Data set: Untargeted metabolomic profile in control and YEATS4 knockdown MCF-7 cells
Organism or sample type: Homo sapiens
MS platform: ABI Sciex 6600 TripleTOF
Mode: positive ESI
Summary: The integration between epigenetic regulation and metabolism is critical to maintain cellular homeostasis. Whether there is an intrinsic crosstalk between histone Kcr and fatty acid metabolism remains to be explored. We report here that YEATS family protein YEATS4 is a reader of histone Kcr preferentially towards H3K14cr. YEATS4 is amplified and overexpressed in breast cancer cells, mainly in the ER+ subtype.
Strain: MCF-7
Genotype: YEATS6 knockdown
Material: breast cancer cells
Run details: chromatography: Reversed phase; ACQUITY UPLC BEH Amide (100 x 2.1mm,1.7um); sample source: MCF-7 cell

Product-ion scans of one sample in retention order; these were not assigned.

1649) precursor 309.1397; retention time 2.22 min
#mz,INTENSITY
128.0577,100
174.0662,73
132.0144,45
146.0726,34
177.1091,34
75.0265,22
86.0091,22
87.0300,22
91.0559,22
100.0446,22

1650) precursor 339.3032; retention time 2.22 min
#mz,INTENSITY
120.0830,100
104.0580,67
146.0692,54
61.0113,40
81.0706,40
166.0849,40
55.0543,27
57.0714,27
69.0740,27
83.0887,27

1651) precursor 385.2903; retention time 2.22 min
#mz,INTENSITY
91.0559,100
79.0587,65
93.0705,52
95.0851,52
105.0726,52
67.0589,39
119.0917,39
131.0891,39
81.0732,26
107.0932,26

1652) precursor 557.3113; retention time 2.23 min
#mz,INTENSITY
385.2884,100
155.0158,13
311.2471,10
91.0559,6
98.9848,6
105.0754,6
107.0874,6
109.1023,6
129.0583,6
131.0907,6

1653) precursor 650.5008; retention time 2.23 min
#mz,INTENSITY
184.0797,100

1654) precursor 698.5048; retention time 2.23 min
#mz,INTENSITY
698.5079,100
184.0816,18
639.4330,17
515.4335,13
146.9861,9
650.4828,8
86.0990,7
493.4534,5
295.1200,3
557.4843,3

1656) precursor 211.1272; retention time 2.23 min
#mz,INTENSITY
81.0466,100
122.0747,78
139.1004,32
211.1310,29
165.1192,22
169.0758,17
123.0674,14
110.0822,7
148.0889,7
149.0894,7

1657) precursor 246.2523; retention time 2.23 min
#mz,INTENSITY
184.2132,100
44.0506,22
81.0466,22
57.0703,17
136.0640,17
69.0716,11
83.0836,11
87.0274,11
97.0923,11
142.1669,11

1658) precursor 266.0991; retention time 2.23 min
#mz,INTENSITY
136.0640,100
266.0955,9

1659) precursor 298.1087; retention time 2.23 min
#mz,INTENSITY
136.0673,100
61.0113,4
75.0277,4

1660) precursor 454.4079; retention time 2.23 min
#mz,INTENSITY
454.4102,100
85.0304,88
136.0640,28
60.0818,17
120.0876,11
298.3592,11
395.3392,11
78.0460,6
106.0458,6
116.9937,6

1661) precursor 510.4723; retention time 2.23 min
#mz,INTENSITY
510.4713,100
85.0304,42
454.4012,18
60.0829,11
451.3925,11
72.0821,7
50.0334,4
76.9462,4
85.9752,4
110.0851,4

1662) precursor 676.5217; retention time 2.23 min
#mz,INTENSITY
184.0816,100
676.5205,41

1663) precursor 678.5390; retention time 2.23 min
#mz,INTENSITY
184.0797,100
678.5361,43

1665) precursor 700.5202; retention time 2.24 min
#mz,INTENSITY
700.5189,100
547.4983,38
641.4460,21
146.9861,8
517.4392,6
86.0977,4
495.4534,2
184.0778,2

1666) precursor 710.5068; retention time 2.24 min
#mz,INTENSITY
700.5189,100
710.5080,97
641.4389,29
164.0104,27
569.4838,19
667.4492,17
517.4424,11
146.9861,8
184.0739,5
495.4628,5

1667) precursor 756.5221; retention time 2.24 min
#mz,INTENSITY
184.0816,100
710.5117,16
262.0600,14
615.5201,13
569.4771,6
667.4492,4
697.5129,4

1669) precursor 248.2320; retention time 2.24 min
#mz,INTENSITY
248.2353,100
106.0906,75
230.2314,75
55.0553,50
68.0523,25
70.0692,25
80.0514,25
83.0887,25
87.0602,25
88.0807,25

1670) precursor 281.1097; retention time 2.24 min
#mz,INTENSITY
136.0657,100
148.0667,26
236.0854,17
101.0254,14
150.0312,7
151.0365,7
178.0774,7
70.0315,4
88.0214,4
149.0259,4

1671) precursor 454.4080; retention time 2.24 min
#mz,INTENSITY
454.4073,100
85.0291,85
136.0673,17
60.0818,11
144.1073,11
148.0752,11
293.3000,11
395.3476,11
51.0475,6
57.0735,6

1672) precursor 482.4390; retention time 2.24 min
#mz,INTENSITY
482.4454,100
454.4133,42
85.0317,39
60.0840,16
153.1684,16
71.0845,8
95.0920,8
105.0812,8
149.8402,8
151.0330,8

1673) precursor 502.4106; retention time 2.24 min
#mz,INTENSITY
502.4035,100
85.0317,14
60.0818,10
133.1066,10
136.0673,10
67.0577,7
79.0549,7
109.1023,7
175.1619,7
330.2864,7

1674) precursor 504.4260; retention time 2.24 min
#mz,INTENSITY
502.4161,100
85.0304,74
121.1047,30
330.2915,30
332.3046,30
361.2538,30
445.3487,30
50.9341,15
55.0574,15
60.0567,15

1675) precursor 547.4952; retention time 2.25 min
#mz,INTENSITY
547.4918,100
504.4247,34
195.0066,25
237.2313,25
69.0705,17
95.0879,17
135.1247,17
45.0354,8
67.0543,8
81.0757,8

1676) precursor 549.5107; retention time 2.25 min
#mz,INTENSITY
549.5161,100
547.4984,60
210.9902,45
493.2412,45
95.0906,30
184.0797,30
457.2278,30
45.0383,15
71.0881,15
85.1069,15

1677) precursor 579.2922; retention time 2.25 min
#mz,INTENSITY
195.0066,100
579.2988,79
385.2912,39
184.0854,29
185.0859,29
407.2703,29
176.9932,19
487.2233,19
549.4996,19
140.0435,10

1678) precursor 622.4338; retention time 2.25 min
#mz,INTENSITY
184.0797,100
622.4397,54
47.8976,10
579.2886,10
40.9786,5
54.9157,5
129.8499,5
139.1502,5
142.1351,5
157.8316,5

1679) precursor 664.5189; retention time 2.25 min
#mz,INTENSITY
184.0816,100
664.5225,35
523.4926,14
622.4362,6
552.3529,4
608.4314,4

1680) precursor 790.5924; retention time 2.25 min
#mz,INTENSITY
790.5944,100
184.0759,97
649.5370,66
664.5117,37
772.5803,34
756.5701,17
57.8983,12
480.3394,12
522.4770,12
523.4990,12

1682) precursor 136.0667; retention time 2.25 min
#mz,INTENSITY
119.0396,100
136.0673,53
92.0254,20
94.0438,12
67.0312,10
109.0539,5
77.0152,4

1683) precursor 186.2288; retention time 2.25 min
#mz,INTENSITY
119.0365,100
57.0714,72
43.0564,33
92.0254,33
136.0657,27
41.0398,20
141.0465,20
71.0881,13
74.1006,13
94.0438,13

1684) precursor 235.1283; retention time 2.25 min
#mz,INTENSITY
110.0748,100
235.1276,55
70.0656,44
207.1273,21
82.0530,16
83.0618,16
162.1100,16
217.1173,16
81.0365,11
95.0660,11

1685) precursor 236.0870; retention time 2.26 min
#mz,INTENSITY
136.0624,100
110.0719,27
61.0124,18
111.0797,18
119.0825,18
121.0505,18
133.0547,18
148.0684,18
149.0757,18
150.0863,18

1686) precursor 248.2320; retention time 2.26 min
#mz,INTENSITY
248.2353,100
230.2207,66
88.0781,49
136.0641,49
69.0693,33
106.0863,33
122.0748,33
132.0144,33
137.0692,33
43.0186,16

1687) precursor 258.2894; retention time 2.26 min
#mz,INTENSITY
70.0656,100
125.0020,60
41.0389,40
62.0608,40
71.0857,40
93.0746,40
98.9778,40
126.0664,40
174.0570,40
223.9858,40

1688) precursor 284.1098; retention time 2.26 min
#mz,INTENSITY
136.0673,100
73.0326,4
137.0494,4
138.0482,4
152.0624,4
177.0699,4
221.0697,4
239.0856,4
266.2973,4

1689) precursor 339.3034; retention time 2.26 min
#mz,INTENSITY
83.0874,100
120.0861,88
104.0537,82
69.0705,59
67.0554,39
95.0865,39
97.1048,39
146.0675,39
57.0353,31
81.0719,31

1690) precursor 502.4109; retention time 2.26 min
#mz,INTENSITY
502.4098,100
85.0317,11
136.0641,11
60.0840,9
81.0719,9
95.0893,9
87.0956,5
91.0613,5
93.0732,5
107.0889,5

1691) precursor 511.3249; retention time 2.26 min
#mz,INTENSITY
339.3017,100
502.4066,14
85.0304,7
109.1053,7
135.1247,7
97.1020,5
111.0501,5
155.0228,5
163.1818,5
173.0294,5

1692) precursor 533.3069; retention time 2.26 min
#mz,INTENSITY
195.0085,100
339.3017,66
533.3101,28
511.4594,10
143.0195,7
361.2832,7
441.2593,7

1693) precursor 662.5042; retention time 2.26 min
#mz,INTENSITY
521.4784,100
184.0778,6

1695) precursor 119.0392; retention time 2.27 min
#mz,INTENSITY
59.0514,100
42.0352,67
43.0214,67
60.0426,67
65.0181,67
52.9660,33
53.9834,33
56.0610,33
77.0140,33
91.0587,33

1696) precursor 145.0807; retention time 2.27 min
#mz,INTENSITY
118.0695,100
62.9308,91
91.0560,40
54.0361,22
145.0825,18
82.0327,15
103.9606,15
128.0530,11
131.9676,11
68.9958,7

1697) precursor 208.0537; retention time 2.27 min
#mz,INTENSITY
61.0135,100
56.0494,44
193.1585,35
58.9985,19
86.9921,19
192.1441,19
76.0269,14
114.0439,14
41.0416,9
68.0488,9

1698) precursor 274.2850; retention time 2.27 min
#mz,INTENSITY
212.2456,100
274.2823,14
44.0497,10
71.0846,6
57.0736,5
58.0674,5
121.0924,5

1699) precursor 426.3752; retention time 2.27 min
#mz,INTENSITY
85.0292,100
426.3698,58
212.2415,17
274.2847,14
269.1788,10
60.0818,7
69.0717,7
125.0964,7
307.2807,7
367.2972,7

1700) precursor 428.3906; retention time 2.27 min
#mz,INTENSITY
428.3919,100
85.0292,98
369.3065,25
60.0807,18
426.3814,18
309.3017,14
44.0292,9
144.1091,9
267.2753,9
40.0323,5

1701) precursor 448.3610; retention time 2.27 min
#mz,INTENSITY
85.0292,100
448.3554,84
60.0807,25
81.0758,25
95.0852,25
107.0875,25
121.1063,25
177.1710,25
309.2819,25
428.4007,25

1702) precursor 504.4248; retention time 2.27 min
#mz,INTENSITY
504.4250,100
85.0292,16
67.0578,10
95.0866,10
60.0818,6
81.0720,6
107.0904,6
121.1094,6
133.0840,6
151.1506,6

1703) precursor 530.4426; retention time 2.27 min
#mz,INTENSITY
341.3190,100
252.1166,42
504.4219,42
136.0641,32
339.2968,32
340.2993,32
85.0331,21
95.0866,21
279.1003,21
389.2880,21

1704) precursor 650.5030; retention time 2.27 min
#mz,INTENSITY
184.0798,100
650.5049,24
530.4453,5

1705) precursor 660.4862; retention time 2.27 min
#mz,INTENSITY
519.4653,100
184.0817,92
650.4870,33
467.3870,20
86.0965,13
125.0036,13
267.0548,13
279.1731,13
382.2960,13
495.3881,13

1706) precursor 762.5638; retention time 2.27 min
#mz,INTENSITY
184.0817,100
185.0860,25
621.5253,21
744.5504,14
728.5580,12
186.0816,9
339.3097,9
95.9753,6
441.0412,6
465.1353,6

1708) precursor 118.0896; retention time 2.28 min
#mz,INTENSITY
58.0684,100
72.0846,100
43.0223,50
55.0585,50
91.0587,50
44.0143,25
46.9954,25
57.0598,25
59.0752,25
60.0502,25

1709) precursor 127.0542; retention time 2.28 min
#mz,INTENSITY
81.0441,100
85.0551,100
54.0361,67
56.0526,67
110.0247,67
43.0158,33
43.9174,33
53.0059,33
57.0470,33
66.0329,33

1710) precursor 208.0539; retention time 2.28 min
#mz,INTENSITY
61.0113,100
193.1507,37
56.0494,15
59.0492,11
86.9921,11
88.0214,11
192.1500,11
82.0684,8
160.0518,8
178.1300,8

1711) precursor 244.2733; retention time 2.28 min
#mz,INTENSITY
130.0679,100
44.0506,80
57.0714,57
121.1063,57
208.1745,57
226.2548,57
43.0536,43
62.0631,43
85.1031,43
95.0907,43

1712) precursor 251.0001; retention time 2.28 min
#mz,INTENSITY
223.9881,100
196.9722,45
59.0492,34
110.0749,25
137.0495,25
43.0158,17
149.0294,17
41.0380,8
84.0407,8
88.0821,8

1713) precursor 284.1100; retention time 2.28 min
#mz,INTENSITY
136.0658,100
137.0495,14
138.0533,9
266.2952,9
152.0643,7
73.0291,5
177.0737,5
211.0801,5

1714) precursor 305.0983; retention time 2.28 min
#mz,INTENSITY
159.0346,100
136.0658,56
266.2860,22
43.0518,11
70.8809,11
72.0762,11
74.0632,11
75.0436,11
87.0497,11
91.9715,11
